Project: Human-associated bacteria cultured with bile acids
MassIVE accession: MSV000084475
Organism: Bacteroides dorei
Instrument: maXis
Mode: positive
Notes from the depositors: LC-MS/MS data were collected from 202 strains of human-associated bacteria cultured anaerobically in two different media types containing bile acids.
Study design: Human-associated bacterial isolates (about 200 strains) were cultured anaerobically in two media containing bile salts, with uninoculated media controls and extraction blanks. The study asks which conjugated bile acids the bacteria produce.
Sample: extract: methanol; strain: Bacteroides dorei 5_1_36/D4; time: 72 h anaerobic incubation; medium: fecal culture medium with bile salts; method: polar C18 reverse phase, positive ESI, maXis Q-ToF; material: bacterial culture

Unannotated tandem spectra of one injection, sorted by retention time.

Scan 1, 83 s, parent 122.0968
tall (50-100%):
105.0698
medium (15-50%):
77.0387 / 79.0543 / 95.0500 / 103.0533
short (0-15%):
76.9029 / 78.9823 / 88.8862 / 91.0512 / 92.0478 / 102.0483 / 103.9004 / 103.9943 / 104.0582 / 105.0453 / 106.0709 / 106.9389

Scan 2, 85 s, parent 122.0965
tall (50-100%):
79.0534 / 103.0540 / 105.0692
medium (15-50%):
77.0378 / 104.0559
short (0-15%):
78.0410 / 80.0572 / 92.0555 / 95.0485 / 105.0444 / 106.0721 / 119.0694 / 120.0798

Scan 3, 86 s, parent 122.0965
tall (50-100%):
103.0546 / 105.0695
medium (15-50%):
77.0382 / 79.0533 / 106.0754
short (0-15%):
77.9951 / 78.9841 / 80.0539 / 91.0535 / 95.0465 / 96.9927 / 99.9480 / 101.0421 / 102.0484 / 104.0568 / 105.0448 / 109.9435 / 118.0629 / 120.0831

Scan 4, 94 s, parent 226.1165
tall (50-100%):
180.1141
medium (15-50%):
152.1189 / 198.1248 / 226.1194
short (0-15%):
78.0302 / 86.0967 / 100.0780 / 115.0844 / 116.0716 / 118.9428 / 132.0115 / 136.0706 / 138.0896 / 141.0677 / 141.1014 / 150.1009 / 152.1487 / 154.1519 / 180.0880 / 181.1118 / 193.0974 / 213.9873

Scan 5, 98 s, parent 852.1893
tall (50-100%):
229.1554 / 231.1682
medium (15-50%):
86.0975 / 230.1607 / 622.0323
short (0-15%):
112.0655 / 214.1101 / 232.1735 / 288.0914 / 316.9731 / 402.2307 / 428.6700 / 462.5017 / 501.2483 / 501.9154 / 523.0445 / 600.6277 / 604.4218 / 615.0302 / 644.0173 / 650.1830 / 736.1650

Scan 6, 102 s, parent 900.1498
tall (50-100%):
279.1349
medium (15-50%):
116.0706 / 136.0750
short (0-15%):
137.0797 / 280.1363 / 301.1099 / 483.3706 / 626.2277 / 742.2026 / 786.7770 / 839.3956

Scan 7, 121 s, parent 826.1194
tall (50-100%):
622.0286
medium (15-50%):
188.0710 / 205.0963 / 623.0336
short (0-15%):
110.0357 / 146.0583 / 159.0910 / 189.0729 / 224.0099 / 273.1325 / 309.0609 / 535.5589 / 540.0050 / 559.1022 / 664.2375 / 759.2192

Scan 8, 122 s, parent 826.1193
tall (50-100%):
622.0296
medium (15-50%):
188.0703 / 205.0986
short (0-15%):
189.0747 / 206.0976 / 361.9632 / 623.0345

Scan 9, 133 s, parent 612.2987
tall (50-100%):
171.0771 / 189.0867 / 286.1411 / 456.2098
medium (15-50%):
86.0591 / 112.0484 / 155.0802 / 268.1275 / 287.1427 / 318.1247 / 457.2123
short (0-15%):
116.0708 / 127.0897 / 172.0788 / 186.1208 / 328.1693 / 343.1625 / 375.0727 / 381.1739 / 396.2252 / 484.7722 / 612.2984

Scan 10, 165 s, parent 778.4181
tall (50-100%):
116.0695 / 292.1294 / 421.1715 / 568.3319 / 778.4163
medium (15-50%):
102.0526 / 133.0610 / 136.0781 / 157.0936 / 169.0945 / 169.1366 / 182.0296 / 197.1297 / 275.1076 / 422.1716 / 563.3576 / 568.8398 / 574.3344 / 617.2958 / 713.2248 / 730.3716 / 769.4195

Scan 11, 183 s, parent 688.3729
tall (50-100%):
169.1348 / 338.1340 / 409.2121 / 437.1974
medium (15-50%):
146.0761 / 182.0265 / 197.1294 / 214.1583 / 241.0719 / 303.1189 / 385.7265 / 410.2085 / 447.1267 / 448.7275 / 524.3632 / 549.9760 / 550.2898 / 560.4980 / 569.3409 / 607.3109 / 631.8539 / 659.3949

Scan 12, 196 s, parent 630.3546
tall (50-100%):
229.1545
short (0-15%):
133.0704 / 185.0727 / 187.1073 / 215.1026 / 230.1611 / 251.1534 / 344.1412 / 344.1765 / 345.1442 / 363.1184 / 365.1949 / 395.7374 / 458.1931 / 459.1911 / 494.2260 / 502.7816 / 524.0153 / 543.2870 / 571.2744 / 572.2789 / 607.3187

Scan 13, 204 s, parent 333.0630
tall (50-100%):
130.0654 / 333.0650
medium (15-50%):
92.0482
short (0-15%):
77.0372 / 93.0715 / 136.9314 / 141.0166 / 143.0740 / 155.0660 / 172.1233 / 174.9630 / 197.0514 / 213.0798 / 263.0193 / 275.9071 / 277.1118 / 299.1417 / 303.9168 / 305.1490 / 306.0621 / 315.1174 / 326.9542

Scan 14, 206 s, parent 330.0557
tall (50-100%):
131.0839 / 153.1284 / 156.0102 / 188.1072 / 194.9631 / 204.9733 / 212.8480 / 311.0773
medium (15-50%):
154.0630 / 154.9400 / 166.0477 / 177.0510 / 213.0454 / 245.9156 / 256.9269 / 270.1139 / 275.1347 / 289.1543 / 293.9924 / 312.2546 / 316.9193 / 324.0907

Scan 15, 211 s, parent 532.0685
tall (50-100%):
182.0278
short (0-15%):
94.0658 / 138.0402 / 175.1173 / 183.0345 / 184.0183 / 214.0664 / 239.0657 / 241.0812 / 248.1355 / 269.0259 / 286.0761 / 318.0569 / 319.0518 / 338.1457 / 377.0117 / 384.0878 / 441.2319 / 486.0587 / 488.0797 / 530.0464 / 532.0652

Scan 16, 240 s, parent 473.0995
tall (50-100%):
303.0854 / 359.0428 / 377.0540
medium (15-50%):
153.0182 / 171.0304 / 177.0551 / 304.0896 / 341.0367 / 362.0272 / 395.0617 / 396.0577
short (0-15%):
155.0871 / 178.0534 / 227.9606 / 251.0166 / 290.9932 / 305.1237 / 323.0258 / 344.0193 / 345.0146 / 361.0422 / 431.2825

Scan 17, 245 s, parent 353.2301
tall (50-100%):
353.2333
medium (15-50%):
335.2203
short (0-15%):
84.0818 / 119.0797 / 122.0306 / 144.0101 / 157.9918 / 163.1066 / 173.0956 / 174.9157 / 178.8951 / 182.0268 / 186.9180 / 188.0959 / 232.9846 / 237.0874 / 238.8924 / 247.9374 / 284.9237 / 292.8615 / 313.1108 / 314.3396

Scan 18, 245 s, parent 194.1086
tall (50-100%):
135.0442
medium (15-50%):
107.0514 / 136.0453
short (0-15%):
79.0104 / 79.0428 / 79.0567 / 81.0689 / 84.9585 / 91.0542 / 95.0475 / 98.9865 / 105.0715 / 108.9630 / 109.9579 / 111.9804 / 123.9655 / 138.0426 / 145.0690 / 149.0940 / 151.9696 / 168.9208 / 188.9207

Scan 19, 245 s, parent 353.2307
tall (50-100%):
353.2294
short (0-15%):
133.1026 / 136.0811 / 143.0872 / 148.0602 / 155.0036 / 161.0664 / 179.0358 / 185.9881 / 189.1003 / 195.0098 / 199.1480 / 203.9264 / 211.1526 / 217.1039 / 258.1064 / 266.9536 / 279.9706 / 285.2003 / 291.9373 / 312.1745 / 341.0271

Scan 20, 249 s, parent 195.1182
tall (50-100%):
107.0482 / 135.0445
medium (15-50%):
136.0454 / 170.9126
short (0-15%):
91.0560 / 93.0688 / 95.0456 / 108.0584 / 118.9191 / 130.9362 / 135.8993 / 136.9310 / 142.0164 / 153.0209 / 154.9435 / 156.0990 / 163.0758 / 167.0248 / 174.0038 / 174.9701 / 180.1069 / 195.1149

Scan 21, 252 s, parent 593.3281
tall (50-100%):
133.0593 / 176.9246 / 233.1045 / 249.0020 / 258.0346 / 265.0006 / 267.7511 / 303.0302 / 315.7727 / 321.1805 / 341.1263 / 358.3452 / 378.4097 / 406.8140 / 414.4269 / 418.8415 / 420.9078 / 426.9786 / 430.1522 / 469.1286 / 492.7386 / 518.9304

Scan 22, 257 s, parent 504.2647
tall (50-100%):
504.2665
short (0-15%):
91.0527 / 133.1036 / 154.9429 / 238.9536 / 246.9886 / 278.8270 / 291.1166 / 293.0042 / 296.0246 / 313.2034 / 359.0800 / 375.9131 / 383.0144 / 397.1888 / 424.2524 / 439.1102 / 468.2598 / 469.2371 / 486.2623 / 497.2913 / 502.3396

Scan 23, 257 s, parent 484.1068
tall (50-100%):
98.9853 / 250.9064 / 313.2754 / 334.0365 / 361.6812
medium (15-50%):
161.1299 / 165.8765 / 199.0659 / 213.1590 / 275.2541 / 290.0439 / 290.9396 / 314.2883 / 316.9042 / 316.9434 / 343.8011 / 349.0301 / 412.2789 / 413.2574 / 414.2903 / 415.1603 / 427.3080

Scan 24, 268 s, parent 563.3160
tall (50-100%):
563.3203
medium (15-50%):
419.2380
short (0-15%):
90.9750 / 98.9882 / 136.0057 / 136.0523 / 157.0855 / 203.0209 / 225.0166 / 238.0448 / 251.1649 / 284.0705 / 316.9819 / 327.1478 / 361.8835 / 374.9738 / 376.9868 / 381.0358 / 389.2664 / 411.9771 / 454.8585 / 468.2007

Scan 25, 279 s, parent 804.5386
tall (50-100%):
804.5423
short (0-15%):
121.1004 / 136.0791 / 140.0306 / 201.1263 / 242.9428 / 244.1280 / 324.8855 / 335.0267 / 357.1144 / 366.1779 / 442.8005 / 477.2583 / 483.8347 / 490.9268 / 542.4958 / 574.2354 / 599.7542 / 619.8476 / 620.9347 / 630.8951 / 765.4075

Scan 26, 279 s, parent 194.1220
tall (50-100%):
135.0450
medium (15-50%):
77.0371 / 107.0480 / 172.9530
short (0-15%):
79.0504 / 79.9947 / 84.9578 / 86.9515 / 91.0519 / 98.0613 / 106.0750 / 108.0496 / 114.9193 / 118.9194 / 131.9533 / 136.0492 / 136.0994 / 150.9373 / 154.9416 / 168.9178 / 178.0608 / 188.9256

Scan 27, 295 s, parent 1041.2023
tall (50-100%):
373.2750 / 632.4132 / 632.9153 / 855.5297
medium (15-50%):
355.2658 / 633.4125 / 817.5845 / 856.5361
short (0-15%):
356.2692 / 374.2798 / 391.2842 / 614.9088 / 623.4101 / 623.9068 / 624.4175 / 633.9166 / 634.4125 / 799.5811 / 818.5835 / 836.5593 / 837.0541 / 857.5314

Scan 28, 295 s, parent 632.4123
tall (50-100%):
355.2632
medium (15-50%):
356.2670 / 373.2741 / 447.2427 / 465.2509
short (0-15%):
245.1541 / 337.2529 / 357.2713 / 374.2775 / 419.2617 / 428.2634 / 431.2777 / 432.2783 / 448.2410 / 466.2549 / 483.2600

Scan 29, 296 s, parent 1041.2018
tall (50-100%):
373.2762 / 632.4150 / 632.9154 / 633.4178 / 855.5295
medium (15-50%):
355.2647 / 374.2728 / 391.2850 / 817.5811 / 818.5759 / 856.5272
short (0-15%):
356.2736 / 357.2683 / 605.4095 / 614.4094 / 623.4084 / 623.9030 / 624.4085 / 799.5715 / 837.0536 / 837.5200 / 857.5527

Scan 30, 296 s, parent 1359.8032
tall (50-100%):
855.5277 / 856.5298
medium (15-50%):
857.5365
short (0-15%):
431.2786 / 856.0547 / 858.5452 / 859.5224 / 877.5012 / 913.4877 / 914.4944 / 915.4756 / 915.5334 / 916.4805 / 919.4922 / 919.5500 / 953.5104

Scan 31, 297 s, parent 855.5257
tall (50-100%):
855.5322
medium (15-50%):
447.2461 / 465.2574
short (0-15%):
83.0837 / 86.0974 / 281.1935 / 356.2658 / 374.1942 / 431.2794 / 432.2915 / 448.2449 / 453.2527 / 466.2596 / 478.2160 / 483.2635 / 512.6728 / 531.2122 / 533.2717 / 593.1868 / 623.7210 / 651.3835 / 713.1813

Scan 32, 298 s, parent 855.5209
tall (50-100%):
465.2506 / 855.5302
medium (15-50%):
447.2457 / 466.2524
short (0-15%):
222.1225 / 340.1498 / 355.2610 / 356.2701 / 357.2600 / 414.3024 / 431.2760 / 432.2844 / 442.9914 / 448.2425 / 467.2382 / 483.2570 / 517.7437 / 552.2109 / 622.3560 / 734.2710 / 783.0886 / 853.5362

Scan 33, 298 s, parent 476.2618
tall (50-100%):
355.2635 / 447.2467 / 465.2491
medium (15-50%):
356.2671 / 448.2440
short (0-15%):
101.0614 / 171.1170 / 229.1711 / 245.1479 / 247.1705 / 337.2534 / 355.2240 / 356.2222 / 373.2813 / 400.7180 / 402.1837 / 410.2474 / 410.7698 / 428.2710 / 429.2350 / 432.2751 / 466.2601

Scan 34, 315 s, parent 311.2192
tall (50-100%):
311.2190
short (0-15%):
80.9451 / 84.0811 / 97.9734 / 134.9421 / 158.9967 / 189.8782 / 196.1088 / 200.8653 / 210.9178 / 214.9161 / 214.9660 / 218.8650 / 224.1259 / 234.9223 / 245.8868 / 249.9007 / 252.9370 / 275.8455 / 276.1876 / 291.9230 / 296.1010

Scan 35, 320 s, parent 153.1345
tall (50-100%):
77.0391 / 92.9047 / 93.0684 / 98.9795 / 125.1006 / 139.0130 / 141.0544 / 143.0036
medium (15-50%):
99.0912 / 99.9464 / 128.0400 / 134.9198 / 140.0095 / 150.1680

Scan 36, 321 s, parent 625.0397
tall (50-100%):
622.0285
medium (15-50%):
623.0323
short (0-15%):
393.9731 / 413.9834 / 415.9724 / 475.9901 / 477.9887 / 540.0050 / 558.0141

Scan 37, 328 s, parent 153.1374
tall (50-100%):
153.1407
medium (15-50%):
118.9196
short (0-15%):
84.0812 / 84.9360 / 92.9000 / 96.0804 / 96.9365 / 99.0910 / 110.0579 / 111.0940 / 118.9671 / 125.1059 / 127.0834 / 131.9724 / 136.9298 / 144.9770 / 147.0009 / 151.1140

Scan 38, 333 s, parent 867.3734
tall (50-100%):
453.1682
medium (15-50%):
454.1698 / 455.1668
short (0-15%):
124.0374 / 129.0998 / 135.0266 / 249.1747 / 284.0663 / 354.8711 / 390.7365 / 435.0012 / 453.1214 / 455.0166 / 456.1797 / 520.5020 / 566.9781 / 599.1770 / 661.6275 / 701.7402 / 702.9622 / 835.3427 / 864.3425

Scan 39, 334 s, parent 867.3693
tall (50-100%):
453.1671
medium (15-50%):
454.1784
short (0-15%):
186.0747 / 290.8714 / 304.9176 / 337.1011 / 428.7954 / 437.1951 / 438.1924 / 438.7579 / 455.1658 / 457.1656 / 457.2422 / 489.1741 / 523.5089 / 555.7263 / 574.8770 / 595.8016 / 751.6519 / 755.0059 / 811.0902 / 862.7770

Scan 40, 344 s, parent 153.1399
tall (50-100%):
153.1403
medium (15-50%):
96.0803 / 125.1061
short (0-15%):
90.9486 / 97.9695 / 102.9445 / 111.0953 / 112.9797 / 115.0561 / 115.9398 / 120.0429 / 133.9300 / 144.9601

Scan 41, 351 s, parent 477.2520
tall (50-100%):
431.2523 / 432.2503 / 449.2564
medium (15-50%):
395.2218 / 413.2389 / 414.2444 / 450.2583 / 467.2593
short (0-15%):
140.0671 / 148.1197 / 188.9755 / 244.9193 / 274.8786 / 352.1362 / 355.2559 / 366.2155 / 390.8173 / 396.0993 / 420.2823 / 437.7578 / 468.2807 / 474.9644

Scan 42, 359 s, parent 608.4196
tall (50-100%):
357.2791
medium (15-50%):
358.2825 / 449.2571
short (0-15%):
175.1501 / 195.1359 / 215.1821 / 243.2136 / 261.1836 / 275.2029 / 276.2014 / 339.2676 / 359.2871 / 394.2628 / 403.7689 / 412.2772 / 412.7753 / 431.2495 / 432.2549 / 450.2657 / 467.2704 / 468.2726 / 608.4169

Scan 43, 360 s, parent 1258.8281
tall (50-100%):
473.2409
medium (15-50%):
474.2448 / 475.2389
short (0-15%):
476.2393 / 829.5540 / 865.5350 / 867.5348

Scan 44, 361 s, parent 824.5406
tall (50-100%):
437.1886 / 824.5433
medium (15-50%):
415.2763 / 429.2342 / 431.2572 / 432.2474 / 433.2497 / 437.2718 / 467.2704 / 618.3879 / 627.3959 / 627.9152 / 628.4026
short (0-15%):
248.1814 / 357.2770 / 430.1662 / 447.2422 / 449.2516 / 450.2753 / 468.2707 / 489.2011 / 526.1692

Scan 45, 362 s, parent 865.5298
tall (50-100%):
473.2375
medium (15-50%):
80.9471 / 437.2632 / 474.2457 / 475.2365 / 475.7917
short (0-15%):
280.1453 / 337.2744 / 408.1274 / 432.2337 / 433.2805 / 449.2509 / 461.2473 / 476.2993 / 506.0607 / 617.2018 / 635.8941 / 640.4633 / 717.8978 / 723.3679 / 804.1926 / 823.5303

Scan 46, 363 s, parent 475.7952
tall (50-100%):
337.2834 / 415.2793 / 431.2451 / 437.2641 / 449.2580 / 450.2623 / 467.2670
medium (15-50%):
80.9485 / 82.9447 / 184.0753 / 241.0367 / 264.0745 / 280.1508 / 319.2002 / 346.1199 / 357.2780 / 381.6920 / 391.0513 / 416.2881 / 433.2574 / 438.2660 / 473.2343

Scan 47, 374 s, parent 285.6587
tall (50-100%):
112.9899 / 124.9966 / 154.9436 / 180.9546 / 184.0801 / 208.0135 / 239.0894 / 258.0597 / 261.8864 / 268.2644
medium (15-50%):
111.0015 / 119.0849 / 154.9983 / 190.8690 / 198.2222 / 216.9748 / 238.9984 / 243.0931 / 253.8951 / 256.0218 / 263.9032 / 267.0438

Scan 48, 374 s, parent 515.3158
tall (50-100%):
459.2483
medium (15-50%):
104.1063 / 313.2762 / 460.2539
short (0-15%):
86.0947 / 109.0680 / 146.9812 / 155.1857 / 214.9249 / 240.0968 / 253.9916 / 268.8874 / 283.2663 / 314.2759 / 360.1525 / 386.2059 / 390.9473 / 415.2236 / 433.2096 / 449.7497 / 459.1619 / 478.3330

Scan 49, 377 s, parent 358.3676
tall (50-100%):
358.3627
medium (15-50%):
93.0681 / 95.0890 / 108.0897 / 109.1001 / 115.9662 / 119.0853 / 135.1144 / 136.1177 / 147.1181 / 175.1484 / 197.0532 / 215.1805 / 229.0759 / 244.0956 / 247.1693 / 251.2212 / 275.2060 / 321.2589 / 340.3469
short (0-15%):
182.8947 / 261.1880

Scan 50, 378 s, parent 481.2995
tall (50-100%):
339.2906
medium (15-50%):
383.3252 / 384.3242
short (0-15%):
80.9486 / 83.0881 / 109.0960 / 111.9806 / 122.1057 / 135.0960 / 151.1465 / 167.0137 / 181.0975 / 190.1597 / 249.2238 / 251.1221 / 254.9850 / 283.0125 / 305.0775 / 340.2771 / 349.0939 / 365.3192 / 380.0699

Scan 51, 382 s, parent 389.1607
tall (50-100%):
211.0246 / 247.0435
medium (15-50%):
91.0550 / 229.0375 / 249.0441 / 287.0568 / 323.0829
short (0-15%):
107.0506 / 134.9974 / 153.0336 / 211.0577 / 213.0224 / 223.0703 / 227.0571 / 230.0351 / 242.9760 / 271.0798 / 289.0530 / 305.0652 / 307.0440 / 315.1986 / 325.0746

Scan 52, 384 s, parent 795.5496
tall (50-100%):
795.5422
medium (15-50%):
538.5185
short (0-15%):
113.9678 / 123.0431 / 319.8098 / 343.2138 / 357.1350 / 433.2842 / 437.1258 / 437.8161 / 461.2288 / 489.0183 / 489.0565 / 516.3014 / 546.9658 / 662.2446 / 688.9335 / 692.9787 / 727.1103 / 763.2835 / 765.8149 / 793.5869

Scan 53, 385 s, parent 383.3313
tall (50-100%):
383.3339
short (0-15%):
82.0695 / 86.0940 / 95.0852 / 98.0761 / 109.1018 / 110.0654 / 116.9722 / 117.9605 / 123.1162 / 133.0664 / 135.1141 / 141.9804 / 175.0310 / 179.0704 / 202.8684 / 237.0175 / 253.1414 / 272.2181 / 290.0160 / 291.0007 / 294.2509

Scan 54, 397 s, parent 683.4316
tall (50-100%):
683.4390
short (0-15%):
86.0951 / 120.9859 / 225.0631 / 237.1615 / 251.2336 / 264.2730 / 267.8456 / 311.1911 / 343.1261 / 345.2342 / 356.0621 / 358.9288 / 371.2802 / 400.2482 / 415.0081 / 487.2745 / 538.5228 / 539.5192 / 546.3412 / 555.0212 / 586.9539

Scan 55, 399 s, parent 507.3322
tall (50-100%):
507.3277
medium (15-50%):
171.0621 / 184.0727 / 186.0678
short (0-15%):
109.1014 / 111.1173 / 120.0077 / 121.0234 / 127.0278 / 145.1005 / 165.0517 / 173.0927 / 182.0261 / 198.1272 / 198.8559 / 205.1280 / 243.1178 / 332.0779 / 337.9205 / 341.3140 / 387.3827 / 437.3082

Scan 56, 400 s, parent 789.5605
tall (50-100%):
184.0734
medium (15-50%):
789.5665
short (0-15%):
115.9642 / 125.0006 / 181.0838 / 185.0768 / 226.9974 / 267.2680 / 279.2346 / 317.2066 / 319.0577 / 353.0064 / 359.8266 / 419.1887 / 428.9781 / 456.8654 / 518.1809 / 629.5674 / 691.4747 / 701.0417 / 770.6594 / 785.4816

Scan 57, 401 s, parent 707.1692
tall (50-100%):
707.1665
medium (15-50%):
184.0725 / 199.0622 / 264.2731 / 317.2000 / 341.1145 / 343.2180 / 358.0643 / 392.2290 / 450.3319
short (0-15%):
113.0556 / 168.0580 / 217.0444 / 291.9893 / 297.8174 / 320.1998 / 360.3371 / 383.0686 / 393.3075 / 573.7379 / 575.1348 / 599.2048

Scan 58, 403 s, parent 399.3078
tall (50-100%):
298.2728 / 399.3084
short (0-15%):
97.1038 / 98.9589 / 111.0574 / 117.9585 / 140.0686 / 145.0212 / 159.0209 / 160.0358 / 170.9692 / 176.9902 / 184.0769 / 198.9960 / 204.0155 / 265.2678 / 270.2716 / 299.9442 / 310.9395 / 332.8126 / 341.2435 / 343.1396

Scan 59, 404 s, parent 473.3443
tall (50-100%):
473.3428
short (0-15%):
80.9484 / 86.0933 / 158.9605 / 195.0047 / 196.9209 / 198.0135 / 213.0505 / 245.0384 / 249.0576 / 253.1588 / 256.0267 / 266.3123 / 280.0508 / 289.0878 / 289.2136 / 318.0989 / 336.1951 / 382.3158 / 470.3932 / 471.3266 / 471.3508

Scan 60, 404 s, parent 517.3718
tall (50-100%):
517.3724
short (0-15%):
80.9463 / 118.0873 / 128.9564 / 155.0756 / 174.9783 / 179.0640 / 184.0744 / 192.0272 / 207.0268 / 224.8734 / 246.9593 / 252.2794 / 319.2580 / 324.0939 / 330.2873 / 336.2840 / 375.1283 / 402.9682 / 461.2587 / 472.1533 / 514.4491
